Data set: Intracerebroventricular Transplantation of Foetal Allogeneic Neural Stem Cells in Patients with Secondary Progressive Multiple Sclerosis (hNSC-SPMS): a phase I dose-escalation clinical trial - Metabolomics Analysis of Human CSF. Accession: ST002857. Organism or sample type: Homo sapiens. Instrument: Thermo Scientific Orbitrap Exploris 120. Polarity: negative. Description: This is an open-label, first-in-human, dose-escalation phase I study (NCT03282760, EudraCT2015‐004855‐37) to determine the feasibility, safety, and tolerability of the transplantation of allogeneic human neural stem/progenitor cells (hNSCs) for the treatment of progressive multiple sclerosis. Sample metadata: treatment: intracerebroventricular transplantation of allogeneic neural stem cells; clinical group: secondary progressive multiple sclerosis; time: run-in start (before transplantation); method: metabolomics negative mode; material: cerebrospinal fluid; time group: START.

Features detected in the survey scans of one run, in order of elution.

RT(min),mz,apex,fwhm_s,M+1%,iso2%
3.31,243.0534,1.3e5,2,-,-
3.31,744.1947,1.3e5,3,-,-
3.32,225.0620,1.4e6,2,-,-
3.32,93.0189,8.8e5,2,-,-
3.32,226.0616,2.4e5,2,-,-
3.32,522.1374,2.0e5,5,-,-
3.32,956.1508,5.5e5,3,94,86
3.32,802.1086,4.3e5,4,-,-
3.32,160.9375,3.0e5,6,-,-
3.32,135.9710,2.2e5,4,-,-
3.32,523.0620,1.9e5,2,-,-
3.32,118.9328,6.9e5,21,-,-
3.32,685.1154,3.2e5,2,59,-
3.32,161.9136,1.1e5,5,-,-
3.33,795.1474,5.2e5,3,-,-
3.33,750.1638,5.0e5,4,49,-
3.33,797.1459,4.2e5,2,-,-
3.33,688.1683,3.5e5,4,-,-
3.33,201.9575,1.7e5,2,-,-
3.33,449.0782,8.8e5,2,-,-
3.33,301.0057,7.2e5,1,-,-
3.33,669.1204,5.7e5,4,57,-
3.33,463.0956,4.0e5,1,-,-
3.33,136.8631,3.9e5,2,-,-
3.33,99.9257,3.5e5,4,-,-
3.33,667.1411,2.7e5,1,-,-
3.33,579.0702,2.3e5,3,-,-
3.33,366.2683,2.0e5,2,-,-
3.33,735.1438,1.9e5,1,-,-
3.34,491.0903,6.1e5,2,-,-
3.34,519.1036,4.3e5,2,-,-
3.34,656.1417,1.6e5,2,-,-
3.34,634.0759,4.1e5,4,-,-
3.34,499.0896,3.8e5,2,-,-
3.34,796.1477,3.7e5,4,-,-
3.34,433.0664,3.4e5,2,-,-
3.34,659.0975,1.5e5,2,-,-
3.34,94.9808,1.3e5,2,-,-
3.34,597.0830,1.1e5,2,-,-
3.35,390.3131,1.2e6,2,-,-
3.35,365.2647,9.2e5,2,-,-
3.35,367.2617,4.3e5,2,-,-
3.35,136.8917,1.2e6,1,-,-
3.35,595.1024,6.6e5,1,51,31
3.35,135.8948,4.0e5,1,-,-
3.35,880.0862,1.5e5,1,65,-
3.35,103.0037,1.3e5,2,-,-
3.36,824.1453,4.0e5,1,70,-
3.36,587.3391,3.7e5,3,27,37
3.36,269.2486,3.5e5,4,-,-
3.36,653.4586,1.7e5,2,-,-
3.36,678.5531,1.6e5,2,-,-
3.36,793.5349,1.1e5,2,-,-
3.36,827.1444,1.1e5,1,-,-
3.36,293.1793,9.6e4,4,-,-
3.36,627.5574,2.2e5,1,-,-
3.36,593.3733,2.1e5,3,-,-
3.36,281.2488,1.4e5,3,-,-
3.36,561.3648,6.6e4,2,-,-
3.36,477.2891,1.7e5,2,-,-
3.36,149.0609,9.5e4,4,-,-
3.36,163.0401,8.7e4,3,-,-
3.37,613.5413,4.1e5,3,44,-
3.37,873.6495,1.5e5,2,-,-
3.37,777.5632,8.9e4,2,-,-
3.37,683.5826,2.4e5,1,47,-
3.37,617.4821,1.2e5,2,-,-
3.37,340.2033,1.1e5,6,-,-
3.37,160.0377,9.1e4,17,-,-
3.37,241.2174,9.1e4,2,-,-
3.37,757.5654,6.9e4,1,-,-
3.38,283.2642,1.4e6,2,17,-
3.38,455.2316,5.4e5,1,21,-
3.38,750.5441,5.1e5,2,53,-
3.38,473.3852,3.5e5,2,31,-
3.38,742.5393,3.4e5,3,48,21
3.38,533.3518,3.0e5,3,42,-
3.38,641.5731,2.8e5,2,47,-
3.38,467.2868,1.9e5,4,-,-
3.38,365.1641,1.6e5,3,-,-
3.38,731.0665,1.5e5,3,53,-
3.38,729.5531,1.2e5,1,-,-
3.38,831.6935,1.2e5,1,-,-
3.38,611.5257,1.2e5,2,-,-
3.38,611.3294,9.4e4,2,-,-
3.38,677.4488,7.5e4,3,-,-
3.38,460.2309,6.7e4,1,-,-
3.38,599.5261,6.2e4,2,-,-
3.38,716.5235,2.6e5,3,42,24
3.38,701.5946,1.5e5,2,57,-
3.38,253.2173,1.4e5,4,-,-
3.38,776.5597,1.4e5,2,-,-
3.38,611.3836,1.0e5,3,-,-
3.38,194.9059,7.7e4,3,-,-
3.38,835.1318,6.8e4,3,-,-
3.39,533.4064,1.1e6,5,32,9
3.39,507.3692,7.9e4,2,-,-
3.39,171.1027,6.1e4,4,-,-
3.39,821.1167,7.3e5,2,71,66
3.39,822.1665,4.3e5,1,70,50
